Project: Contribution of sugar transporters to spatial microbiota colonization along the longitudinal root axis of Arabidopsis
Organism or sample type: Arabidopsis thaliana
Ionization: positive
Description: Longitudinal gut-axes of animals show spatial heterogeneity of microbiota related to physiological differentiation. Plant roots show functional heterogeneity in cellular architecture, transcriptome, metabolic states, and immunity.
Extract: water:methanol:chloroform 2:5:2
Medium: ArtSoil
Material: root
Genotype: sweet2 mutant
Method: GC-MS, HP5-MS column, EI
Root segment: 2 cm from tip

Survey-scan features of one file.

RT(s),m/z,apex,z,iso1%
1298,204.1,1.0e4,-,-
1298,129.0,7.3e3,-,-
1298,205.0,2.9e3,-,-
1298,319.1,2.5e3,-,-
1298,293.1,2.1e3,1,31
1298,156.9,1.9e3,-,-
1298,231.0,1.7e3,-,-
1298,318.1,5.3e3,-,-
1298,305.1,3.4e3,-,-
1298,433.2,3.4e3,-,-
1298,230.0,2.7e3,-,-
1298,233.0,1.6e3,-,-
1298,434.2,1.6e3,-,-
1310,295.1,4.6e3,1,29
1310,369.1,2.3e3,-,-
1310,221.1,7.6e3,1,26
1317,271.1,6.8e3,1,26
1317,232.1,2.2e3,-,-
1317,235.0,1.9e3,-,-
1317,203.0,1.7e3,-,-
1317,294.1,1.6e3,-,-
1317,129.0,7.6e3,-,-
1317,169.1,7.3e3,1,15
1317,450.2,4.5e3,1,41
1317,309.1,3.0e3,1,33
1317,229.1,2.3e3,-,-
1317,231.0,2.2e3,-,-
1317,245.1,2.1e3,-,-
1317,293.1,1.9e3,-,-
1317,243.1,6.2e3,1,24
1317,319.1,2.8e3,1,36
1317,157.0,2.3e3,-,-
1317,89.0,2.1e3,-,-
1319,161.0,1.8e3,-,-
1319,117.0,4.6e3,-,-
1319,291.1,1.7e3,-,-
1319,190.0,1.6e3,-,-
1320,129.1,9.5e3,-,-
1320,230.1,8.0e3,-,-
1320,218.1,7.5e3,-,-
